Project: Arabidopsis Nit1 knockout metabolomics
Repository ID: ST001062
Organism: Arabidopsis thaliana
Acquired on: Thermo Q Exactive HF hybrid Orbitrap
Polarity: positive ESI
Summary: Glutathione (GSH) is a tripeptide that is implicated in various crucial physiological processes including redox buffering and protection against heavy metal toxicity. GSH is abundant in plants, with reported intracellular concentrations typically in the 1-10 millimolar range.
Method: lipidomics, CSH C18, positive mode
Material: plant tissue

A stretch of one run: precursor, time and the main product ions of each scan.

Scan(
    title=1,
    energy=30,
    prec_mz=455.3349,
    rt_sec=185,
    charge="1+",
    peaks={455.3346: 999, 455.4841: 8}
)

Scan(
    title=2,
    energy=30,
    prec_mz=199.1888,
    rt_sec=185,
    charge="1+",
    peaks={74.0966: 18, 199.1889: 999}
)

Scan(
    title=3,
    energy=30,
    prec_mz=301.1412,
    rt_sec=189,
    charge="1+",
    peaks={106.0653: 18, 143.9671: 8, 154.0705: 8, 301.1437: 999}
)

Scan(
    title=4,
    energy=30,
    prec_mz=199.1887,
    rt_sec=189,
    peaks={74.0964: 17, 100.0756: 9, 199.1889: 999}
)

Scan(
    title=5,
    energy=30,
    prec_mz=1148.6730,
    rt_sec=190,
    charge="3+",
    peaks={86.0965: 824, 120.0809: 175, 215.1391: 140, 273.1270: 353, 356.1640: 999, 374.1745: 456, 469.2480: 525, 487.2588: 241, 588.3063: 194, 639.3168: 146, 820.3911: 138, 1230.7648: 162, 1304.2958: 197, 1479.8644: 153}
)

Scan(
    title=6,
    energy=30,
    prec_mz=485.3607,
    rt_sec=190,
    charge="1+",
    peaks={485.1966: 6, 485.2287: 5, 485.3605: 999, 485.4925: 5, 485.5259: 8}
)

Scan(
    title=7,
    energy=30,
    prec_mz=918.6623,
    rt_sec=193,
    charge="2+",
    peaks={119.0857: 60, 145.1014: 60, 159.1170: 52, 165.0912: 230, 181.1225: 68, 203.1434: 107, 221.1539: 999, 222.1574: 107, 367.2633: 79, 491.3526: 110, 583.4153: 331, 584.4192: 117, 601.4257: 648, 602.4294: 220}
)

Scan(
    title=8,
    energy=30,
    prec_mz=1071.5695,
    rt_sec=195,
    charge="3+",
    peaks={86.0965: 999, 360.1576: 278, 388.1538: 691, 432.2570: 160, 487.2224: 306, 489.2790: 468, 556.2437: 352, 669.3279: 315, 675.3580: 383, 758.3751: 294, 759.3792: 134, 774.4263: 293, 775.4293: 136, 873.4945: 230}
)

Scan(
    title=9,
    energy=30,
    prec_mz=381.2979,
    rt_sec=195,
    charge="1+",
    peaks={214.2383: 8, 381.2979: 999}
)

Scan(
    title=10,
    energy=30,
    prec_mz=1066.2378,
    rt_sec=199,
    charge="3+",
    peaks={86.0965: 999, 360.1591: 260, 388.1541: 626, 389.1569: 117, 487.2219: 306, 489.2796: 320, 556.2437: 306, 574.2538: 122, 669.3279: 264, 675.3577: 281, 758.3756: 235, 774.4272: 216, 873.4944: 148, 1073.6110: 126}
)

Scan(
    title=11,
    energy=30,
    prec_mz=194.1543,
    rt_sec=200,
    peaks={98.0600: 12, 104.0707: 41, 129.0727: 17, 135.0442: 33, 194.1542: 999}
)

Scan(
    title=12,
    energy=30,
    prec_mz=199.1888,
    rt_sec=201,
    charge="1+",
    peaks={74.0965: 20, 100.0757: 10, 199.1890: 999}
)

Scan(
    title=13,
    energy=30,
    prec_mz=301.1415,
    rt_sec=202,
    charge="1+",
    peaks={217.8059: 7, 301.1422: 999}
)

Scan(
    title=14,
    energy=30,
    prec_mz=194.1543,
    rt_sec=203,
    peaks={98.0602: 13, 104.0707: 31, 129.0731: 18, 135.0442: 29, 194.1542: 999}
)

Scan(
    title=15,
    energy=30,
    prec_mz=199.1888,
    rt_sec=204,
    peaks={74.0966: 14, 100.0756: 8, 199.1889: 999}
)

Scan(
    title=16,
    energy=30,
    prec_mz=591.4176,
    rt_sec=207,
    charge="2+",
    peaks={147.8481: 8, 147.8614: 5, 213.2408: 18, 591.4180: 999}
)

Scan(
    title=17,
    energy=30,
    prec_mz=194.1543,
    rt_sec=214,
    peaks={98.0604: 14, 104.0708: 48, 129.0729: 18, 135.0442: 24, 194.1542: 999}
)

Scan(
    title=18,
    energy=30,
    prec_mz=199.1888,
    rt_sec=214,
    peaks={74.0966: 16, 199.1890: 999}
)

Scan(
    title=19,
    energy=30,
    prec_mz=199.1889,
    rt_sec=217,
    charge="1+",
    peaks={74.0965: 15, 100.0760: 8, 199.1890: 999}
)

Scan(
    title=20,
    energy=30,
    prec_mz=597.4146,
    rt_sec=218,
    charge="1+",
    peaks={79.0544: 24, 81.0700: 23, 93.0702: 22, 94.0733: 9, 95.0857: 17, 107.0855: 13, 109.1010: 9, 121.1011: 15, 122.1043: 13, 135.1169: 9, 203.0528: 14, 214.9379: 14, 597.4097: 999}
)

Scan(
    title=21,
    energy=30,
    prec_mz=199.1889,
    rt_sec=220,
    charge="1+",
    peaks={74.0967: 15, 100.0756: 7, 199.1889: 999}
)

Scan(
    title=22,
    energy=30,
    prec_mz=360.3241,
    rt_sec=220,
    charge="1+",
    peaks={90.0771: 6, 360.3240: 999}
)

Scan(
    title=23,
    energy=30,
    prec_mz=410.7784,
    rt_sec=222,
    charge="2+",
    peaks={81.0699: 27, 86.0966: 111, 93.0700: 27, 95.0854: 25, 104.1071: 24, 125.0001: 45, 179.1433: 40, 184.0736: 999, 185.0771: 25, 303.2325: 81, 305.2478: 34, 359.2586: 69, 410.7783: 62, 637.4836: 93}
)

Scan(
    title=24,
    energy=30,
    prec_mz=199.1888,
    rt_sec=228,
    peaks={74.0967: 15, 199.1890: 999}
)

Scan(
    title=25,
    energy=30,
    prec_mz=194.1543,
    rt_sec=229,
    peaks={98.0603: 14, 104.0708: 42, 129.0731: 23, 135.0442: 32, 194.1541: 999}
)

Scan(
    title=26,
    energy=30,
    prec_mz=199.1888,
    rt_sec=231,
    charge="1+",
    peaks={74.0965: 12, 100.0757: 9, 199.1889: 999}
)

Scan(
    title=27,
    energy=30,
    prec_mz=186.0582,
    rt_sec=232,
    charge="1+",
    peaks={93.0578: 11, 106.0654: 67, 168.0478: 19, 186.0584: 999}
)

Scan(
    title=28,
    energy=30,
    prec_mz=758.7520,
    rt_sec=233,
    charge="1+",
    peaks={75.2363: 631, 110.1526: 600, 219.0035: 999, 295.5835: 801, 392.9763: 638, 569.4544: 847}
)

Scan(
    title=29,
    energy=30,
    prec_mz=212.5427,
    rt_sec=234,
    peaks={141.0005: 999}
)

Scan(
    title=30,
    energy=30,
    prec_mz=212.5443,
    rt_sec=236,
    peaks={95.0489: 221, 105.0449: 201, 141.0005: 999}
)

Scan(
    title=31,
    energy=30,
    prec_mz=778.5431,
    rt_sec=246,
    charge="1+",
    peaks={81.0700: 22, 86.0965: 89, 125.0000: 42, 184.0736: 999, 321.2432: 39, 335.2582: 48, 778.5395: 66}
)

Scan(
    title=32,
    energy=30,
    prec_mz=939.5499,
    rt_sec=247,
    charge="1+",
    peaks={497.1829: 96, 524.1702: 22, 556.1963: 999, 569.2047: 64, 574.2068: 26, 587.2136: 34, 597.2025: 25, 601.1929: 24, 629.2253: 954, 661.2502: 87, 939.5518: 76}
)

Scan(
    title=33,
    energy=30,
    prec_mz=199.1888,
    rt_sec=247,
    peaks={74.0966: 16, 199.1890: 999}
)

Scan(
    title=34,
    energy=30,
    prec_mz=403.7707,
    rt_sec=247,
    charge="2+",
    peaks={81.0701: 72, 93.0701: 93, 95.0858: 109, 107.0858: 68, 121.1017: 85, 179.1435: 125, 203.1544: 75, 247.2060: 74, 261.2216: 205, 331.2636: 213, 333.2611: 999, 333.7627: 272, 349.2744: 339, 405.3004: 200}
)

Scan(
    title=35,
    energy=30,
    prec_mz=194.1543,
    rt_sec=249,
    peaks={98.0602: 13, 104.0709: 30, 129.0729: 11, 135.0439: 22, 194.1542: 999}
)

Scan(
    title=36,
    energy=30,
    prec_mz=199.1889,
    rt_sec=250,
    peaks={74.0965: 16, 199.1890: 999}
)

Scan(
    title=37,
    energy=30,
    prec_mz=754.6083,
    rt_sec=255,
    peaks={86.0965: 81, 124.9999: 41, 184.0736: 999}
)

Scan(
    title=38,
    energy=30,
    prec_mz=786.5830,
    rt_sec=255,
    peaks={86.0966: 91, 109.0193: 60, 184.0735: 999, 185.0773: 501, 186.0784: 922, 187.0810: 299, 188.0835: 117, 219.0006: 100, 508.2120: 560, 721.4764: 66}
)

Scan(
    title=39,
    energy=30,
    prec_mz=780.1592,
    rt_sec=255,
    peaks={86.0965: 78, 125.0000: 43, 184.0736: 999}
)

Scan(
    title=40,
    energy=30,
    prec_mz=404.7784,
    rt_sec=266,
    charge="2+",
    peaks={81.0700: 147, 95.0855: 118, 107.0855: 42, 109.1012: 54, 166.1357: 47, 179.1431: 124, 203.1534: 61, 247.2052: 68, 261.2213: 182, 306.2782: 42, 331.2632: 183, 334.2685: 999, 334.7700: 222, 349.2740: 359}
)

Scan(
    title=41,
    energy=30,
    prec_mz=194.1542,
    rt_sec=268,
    peaks={98.0602: 12, 104.0707: 47, 129.0729: 20, 135.0442: 32, 194.1541: 999}
)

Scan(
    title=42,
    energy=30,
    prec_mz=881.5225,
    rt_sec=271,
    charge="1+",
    peaks={81.0701: 31, 473.1949: 33, 474.2031: 32, 475.2139: 32, 519.2399: 109, 547.2346: 999, 579.2606: 156, 606.2476: 155, 607.2556: 818, 853.5261: 77, 881.5217: 341}
)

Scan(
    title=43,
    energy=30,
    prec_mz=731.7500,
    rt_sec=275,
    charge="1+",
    peaks={180.8424: 92, 184.0737: 999, 194.8335: 95, 214.9032: 416, 253.7506: 109, 283.9765: 107, 528.5221: 108}
)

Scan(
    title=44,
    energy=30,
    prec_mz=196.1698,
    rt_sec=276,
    peaks={81.0703: 8, 196.1698: 999}
)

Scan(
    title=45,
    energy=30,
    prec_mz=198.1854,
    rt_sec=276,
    peaks={83.0855: 8, 97.1013: 7, 198.1855: 999}
)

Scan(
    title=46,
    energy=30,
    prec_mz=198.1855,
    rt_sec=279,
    peaks={83.0859: 8, 198.1855: 999}
)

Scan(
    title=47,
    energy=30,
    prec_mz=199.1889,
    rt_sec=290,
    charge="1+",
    peaks={74.0967: 15, 100.0759: 7, 199.1889: 999}
)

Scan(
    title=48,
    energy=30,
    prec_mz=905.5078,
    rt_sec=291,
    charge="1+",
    peaks={441.1923: 34, 467.1720: 25, 469.1872: 23, 495.1654: 54, 496.1734: 44, 541.2092: 106, 569.2037: 999, 596.1920: 21, 597.1987: 150, 601.2308: 39, 628.2171: 130, 629.2248: 288}
)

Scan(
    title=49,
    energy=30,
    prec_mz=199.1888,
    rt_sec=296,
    peaks={74.0966: 15, 199.1889: 999}
)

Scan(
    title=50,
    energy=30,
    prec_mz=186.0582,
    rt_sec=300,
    peaks={93.0576: 14, 106.0653: 63, 168.0479: 20, 186.0583: 999}
)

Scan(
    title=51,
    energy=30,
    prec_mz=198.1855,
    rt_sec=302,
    peaks={83.0856: 7, 97.1013: 5, 198.1856: 999}
)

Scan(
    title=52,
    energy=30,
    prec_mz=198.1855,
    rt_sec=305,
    peaks={83.0857: 7, 198.1856: 999}
)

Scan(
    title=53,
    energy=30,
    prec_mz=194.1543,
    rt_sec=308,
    peaks={98.0601: 16, 104.0706: 28, 129.0731: 7, 135.0443: 23, 194.1542: 999}
)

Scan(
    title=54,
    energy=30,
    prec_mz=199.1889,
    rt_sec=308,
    peaks={74.0965: 13, 199.1890: 999}
)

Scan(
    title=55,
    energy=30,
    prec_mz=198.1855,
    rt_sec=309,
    peaks={83.0855: 9, 97.1014: 7, 198.1856: 999}
)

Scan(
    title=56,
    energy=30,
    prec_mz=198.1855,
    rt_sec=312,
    peaks={83.0856: 9, 97.1012: 6, 198.1856: 999}
)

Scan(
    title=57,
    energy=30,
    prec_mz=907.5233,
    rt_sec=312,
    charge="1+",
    peaks={441.1924: 39, 467.1705: 26, 468.1798: 21, 469.1870: 32, 495.1653: 68, 496.1737: 47, 541.2087: 120, 569.2032: 999, 596.1909: 22, 597.1983: 137, 601.2299: 30, 628.2166: 117, 629.2243: 236}
)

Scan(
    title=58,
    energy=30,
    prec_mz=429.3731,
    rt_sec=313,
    peaks={71.0857: 72, 85.1014: 56, 95.0857: 43, 149.0963: 82, 163.1119: 191, 165.0912: 999, 175.1117: 52, 177.0912: 103, 191.1067: 114, 201.1284: 37, 205.1226: 130, 219.1383: 79, 233.1537: 39, 429.3730: 636}
)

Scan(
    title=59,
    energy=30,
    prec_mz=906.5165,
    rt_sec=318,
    peaks={495.1668: 355, 527.1921: 22, 536.2427: 22, 568.1927: 28, 569.2036: 91, 596.1891: 95, 609.2709: 32, 610.2748: 47, 628.2167: 999, 888.5726: 60, 906.5142: 58}
)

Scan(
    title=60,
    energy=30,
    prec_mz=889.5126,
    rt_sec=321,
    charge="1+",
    peaks={455.2092: 51, 481.1877: 96, 482.1943: 60, 527.2309: 21, 555.2247: 999, 582.2125: 28, 583.2194: 132, 587.2513: 21, 614.2380: 279, 615.2451: 374, 889.5122: 25}
)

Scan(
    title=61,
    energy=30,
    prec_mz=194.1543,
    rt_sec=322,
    peaks={98.0603: 17, 104.0708: 46, 129.0729: 19, 135.0444: 29, 194.1541: 999}
)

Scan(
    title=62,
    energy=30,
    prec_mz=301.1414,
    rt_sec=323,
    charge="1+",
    peaks={106.0649: 8, 301.1425: 999}
)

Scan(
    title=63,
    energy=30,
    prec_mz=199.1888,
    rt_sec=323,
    peaks={74.0966: 14, 83.0856: 7, 100.0757: 8, 199.1889: 999}
)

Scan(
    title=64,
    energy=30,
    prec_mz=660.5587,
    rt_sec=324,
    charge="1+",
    peaks={89.9975: 596, 90.9156: 517, 102.0854: 635, 138.9536: 600, 149.0699: 666, 168.1607: 527, 217.9005: 759, 219.0275: 999, 268.9601: 746, 326.8464: 628, 507.9243: 814}
)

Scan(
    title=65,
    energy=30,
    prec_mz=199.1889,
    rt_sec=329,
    peaks={74.0965: 12, 199.1889: 999}
)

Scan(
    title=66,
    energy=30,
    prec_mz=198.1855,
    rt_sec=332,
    peaks={83.0858: 8, 198.1856: 999}
)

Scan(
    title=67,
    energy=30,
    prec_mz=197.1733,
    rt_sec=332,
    peaks={95.0856: 5, 197.1733: 999}
)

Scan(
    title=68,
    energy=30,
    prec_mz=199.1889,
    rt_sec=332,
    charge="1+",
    peaks={74.0966: 16, 199.1889: 999}
)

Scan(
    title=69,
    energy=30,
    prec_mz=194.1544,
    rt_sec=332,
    peaks={98.0602: 14, 104.0708: 48, 129.0727: 21, 135.0442: 32, 194.1542: 999}
)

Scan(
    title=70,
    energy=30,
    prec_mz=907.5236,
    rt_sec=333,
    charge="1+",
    peaks={441.1929: 67, 467.1713: 54, 468.1807: 48, 469.1880: 50, 495.1664: 182, 496.1740: 73, 513.2178: 30, 541.2092: 286, 569.2038: 999, 600.2226: 49, 601.2303: 56, 628.2171: 300, 629.2249: 441, 819.5062: 55}
)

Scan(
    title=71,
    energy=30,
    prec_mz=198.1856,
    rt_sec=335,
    peaks={83.0856: 8, 97.1011: 6, 198.1856: 999}
)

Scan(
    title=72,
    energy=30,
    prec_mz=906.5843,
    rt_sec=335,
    peaks={532.2428: 229, 533.2531: 169, 534.2596: 212, 535.2344: 343, 536.2393: 584, 537.2476: 190, 550.2542: 237, 578.2482: 202, 591.2599: 258, 592.2635: 424, 609.2704: 590, 610.2745: 720, 870.5597: 256, 888.5724: 999}
)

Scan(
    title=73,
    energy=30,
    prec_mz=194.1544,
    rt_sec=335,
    peaks={98.0600: 14, 104.0708: 25, 129.0734: 14, 135.0441: 29, 194.1543: 999}
)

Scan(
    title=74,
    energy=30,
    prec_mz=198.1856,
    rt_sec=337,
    peaks={83.0856: 9, 198.1856: 999}
)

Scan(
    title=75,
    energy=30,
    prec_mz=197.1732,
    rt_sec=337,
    peaks={84.0445: 6, 197.1733: 999}
)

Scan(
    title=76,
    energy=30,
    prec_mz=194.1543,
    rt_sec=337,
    peaks={98.0603: 16, 104.0708: 33, 129.0732: 13, 135.0444: 29, 194.1543: 999}
)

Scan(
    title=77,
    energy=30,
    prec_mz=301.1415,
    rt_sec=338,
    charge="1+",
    peaks={106.0654: 7, 301.1427: 999}
)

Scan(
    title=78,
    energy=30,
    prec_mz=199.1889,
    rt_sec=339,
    peaks={74.0965: 15, 100.0758: 6, 199.1890: 999}
)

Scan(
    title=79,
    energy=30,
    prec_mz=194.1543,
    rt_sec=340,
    peaks={98.0601: 14, 104.0708: 43, 129.0731: 22, 135.0443: 28, 194.1542: 999}
)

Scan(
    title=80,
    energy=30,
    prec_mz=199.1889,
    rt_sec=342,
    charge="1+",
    peaks={74.0966: 16, 199.1890: 999}
)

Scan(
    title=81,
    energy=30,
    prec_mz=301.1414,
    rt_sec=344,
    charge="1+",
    peaks={106.0657: 8, 301.1428: 999}
)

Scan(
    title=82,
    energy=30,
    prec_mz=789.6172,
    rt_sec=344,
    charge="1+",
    peaks={87.7315: 39, 167.9811: 16, 184.0737: 28, 197.3944: 13, 789.6222: 999}
)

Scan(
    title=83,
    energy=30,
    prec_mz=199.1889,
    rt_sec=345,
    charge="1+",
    peaks={74.0967: 17, 83.0856: 7, 100.0758: 8, 199.1890: 999}
)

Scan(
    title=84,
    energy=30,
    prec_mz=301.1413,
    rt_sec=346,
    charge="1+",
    peaks={106.0649: 9, 301.1430: 999}
)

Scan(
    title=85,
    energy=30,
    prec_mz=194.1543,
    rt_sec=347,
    peaks={98.0603: 16, 104.0707: 49, 129.0734: 21, 135.0442: 29, 194.1541: 999}
)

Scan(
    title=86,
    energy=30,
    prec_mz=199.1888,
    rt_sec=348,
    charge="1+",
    peaks={74.0964: 18, 84.0891: 6, 100.0757: 8, 199.1889: 999}
)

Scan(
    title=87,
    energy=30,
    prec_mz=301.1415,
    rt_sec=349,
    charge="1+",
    peaks={106.0650: 15, 301.1425: 999}
)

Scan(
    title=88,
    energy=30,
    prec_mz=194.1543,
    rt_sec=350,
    peaks={98.0602: 13, 104.0708: 50, 129.0733: 17, 135.0441: 28, 194.1542: 999}
)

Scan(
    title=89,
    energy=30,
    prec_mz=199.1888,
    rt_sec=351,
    peaks={74.0967: 14, 100.0759: 8, 199.1889: 999}
)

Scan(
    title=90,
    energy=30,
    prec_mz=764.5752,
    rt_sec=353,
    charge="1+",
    peaks={102.1279: 999}
)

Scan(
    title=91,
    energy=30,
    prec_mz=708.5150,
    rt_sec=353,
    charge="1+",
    peaks={327.0793: 27, 383.1411: 168, 439.2036: 435, 495.2664: 999, 551.3291: 600, 607.3914: 539, 663.4545: 613}
)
